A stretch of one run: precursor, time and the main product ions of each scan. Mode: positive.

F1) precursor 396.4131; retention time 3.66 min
(62.058, 65)  (107.086, 32)  (125.134, 54)  (174.195, 3)  (202.217, 32)  (258.271, 100)  (341.370, 39)  (351.189, 36)  (383.211, 48)  (396.418, 34)

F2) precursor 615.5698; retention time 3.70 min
(73.045, 2)  (243.074, 2)  (278.209, 5)  (279.212, 2)  (293.186, 2)  (337.343, 1)  (341.359, 2)  (357.071, 2)  (411.985, 2)  (441.018, 1)  (477.322, 2)  (510.904, 1)  (522.356, 2)  (612.576, 1)  (613.518, 1)  (615.577, 100)

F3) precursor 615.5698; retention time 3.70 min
(57.069, 100)  (59.056, 55)  (77.038, 22)  (87.041, 32)  (149.060, 60)  (242.280, 13)  (246.250, 23)  (278.208, 66)  (278.222, 42)  (279.206, 62)  (284.047, 22)  (304.959, 18)  (311.270, 28)  (334.304, 41)  (336.333, 25)  (355.068, 18)  (358.079, 25)  (369.308, 23)  (376.250, 27)  (377.324, 22)  (534.358, 16)  (563.331, 20)  (600.410, 15)  (602.446, 31)

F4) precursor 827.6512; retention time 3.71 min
(238.221, 75)  (242.279, 71)  (360.753, 25)  (426.304, 47)  (599.428, 100)  (600.258, 28)  (647.695, 47)  (787.301, 32)  (808.891, 80)  (812.611, 24)  (822.755, 28)  (823.539, 27)

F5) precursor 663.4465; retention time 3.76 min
(57.071, 15)  (307.113, 4)  (327.076, 4)  (364.165, 2)  (383.139, 17)  (439.202, 47)  (440.210, 11)  (441.207, 3)  (495.267, 100)  (496.269, 37)  (497.265, 7)  (551.330, 21)  (552.330, 12)  (553.323, 4)

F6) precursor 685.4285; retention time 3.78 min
(685.371, 1)  (685.438, 100)  (685.643, 1)

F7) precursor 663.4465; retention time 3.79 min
(57.070, 18)  (147.115, 2)  (311.291, 3)  (327.075, 6)  (328.071, 2)  (383.140, 19)  (384.138, 3)  (439.202, 46)  (440.208, 19)  (495.268, 100)  (496.269, 39)  (497.269, 6)  (551.325, 15)  (552.329, 9)  (607.390, 2)

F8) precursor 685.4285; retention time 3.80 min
(685.439, 100)  (685.824, 1)  (685.862, 1)

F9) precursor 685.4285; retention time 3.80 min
(211.977, 100)

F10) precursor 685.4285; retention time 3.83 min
(685.436, 100)  (685.567, 1)

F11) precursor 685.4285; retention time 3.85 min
(161.084, 100)

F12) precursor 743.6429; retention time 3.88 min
(678.400, 1)  (743.653, 100)

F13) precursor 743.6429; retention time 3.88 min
(84.041, 1)  (115.072, 1)  (176.104, 2)  (490.049, 1)  (564.365, 1)  (708.500, 1)  (743.653, 100)

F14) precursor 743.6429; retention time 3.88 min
(84.041, 4)  (90.980, 3)  (130.995, 1)  (165.160, 2)  (221.089, 3)  (226.950, 2)  (271.174, 2)  (349.279, 1)  (464.283, 2)  (738.863, 1)  (739.387, 1)  (739.838, 1)  (740.249, 1)  (740.603, 1)  (743.651, 100)

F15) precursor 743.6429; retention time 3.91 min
(83.062, 2)  (651.086, 1)  (714.421, 2)  (739.518, 1)  (743.653, 100)

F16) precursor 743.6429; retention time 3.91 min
(87.048, 2)  (157.120, 3)  (312.297, 4)  (353.298, 1)  (374.295, 3)  (390.309, 4)  (452.866, 1)  (480.345, 1)  (487.315, 1)  (507.391, 4)  (512.353, 3)  (569.455, 2)  (606.398, 2)  (607.386, 2)  (641.549, 1)  (656.311, 1)  (710.601, 1)  (717.816, 1)  (728.864, 6)  (739.181, 1)  (739.885, 1)  (740.075, 1)  (741.203, 1)  (741.843, 1)  (743.650, 100)

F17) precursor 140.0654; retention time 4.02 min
(52.999, 11)  (67.053, 1)  (74.095, 5)  (80.993, 3)  (81.053, 3)  (82.001, 1)  (95.050, 1)  (96.078, 30)  (97.079, 7)  (123.090, 1)  (124.085, 3)  (140.068, 100)

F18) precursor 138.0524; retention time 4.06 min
(70.067, 1)  (72.935, 3)  (78.033, 2)  (81.937, 44)  (82.937, 1)  (83.937, 8)  (92.052, 3)  (92.965, 1)  (94.064, 8)  (94.925, 2)  (95.062, 2)  (96.078, 21)  (96.924, 3)  (96.940, 1)  (97.075, 2)  (98.956, 3)  (109.944, 3)  (110.880, 1)  (110.940, 2)  (112.084, 1)  (112.874, 2)  (138.055, 100)

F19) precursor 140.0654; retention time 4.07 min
(52.998, 7)  (55.933, 3)  (56.941, 6)  (57.044, 7)  (57.936, 8)  (75.941, 4)  (82.065, 3)  (83.937, 9)  (84.950, 4)  (85.075, 2)  (85.934, 6)  (93.051, 8)  (93.071, 1)  (96.078, 47)  (96.921, 18)  (96.972, 4)  (97.920, 3)  (97.966, 9)  (97.993, 3)  (98.918, 5)  (98.957, 2)  (100.930, 6)  (100.953, 7)  (110.987, 10)  (112.089, 7)  (112.880, 11)  (112.914, 9)  (113.867, 8)  (113.967, 4)  (114.878, 20)  (140.068, 100)

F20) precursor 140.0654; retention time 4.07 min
(55.052, 27)  (56.047, 46)  (56.940, 25)  (57.042, 40)  (57.938, 100)  (58.063, 64)  (62.015, 54)  (64.934, 3)  (67.933, 48)  (80.048, 19)  (110.057, 66)  (111.867, 36)  (112.878, 49)  (113.869, 19)

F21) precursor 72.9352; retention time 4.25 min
(55.934, 100)  (56.169, 5)  (56.941, 69)  (57.322, 8)  (72.937, 2)

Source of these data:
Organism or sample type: Antarctic bacteria
Mass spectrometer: Agilent QTOF
Preparation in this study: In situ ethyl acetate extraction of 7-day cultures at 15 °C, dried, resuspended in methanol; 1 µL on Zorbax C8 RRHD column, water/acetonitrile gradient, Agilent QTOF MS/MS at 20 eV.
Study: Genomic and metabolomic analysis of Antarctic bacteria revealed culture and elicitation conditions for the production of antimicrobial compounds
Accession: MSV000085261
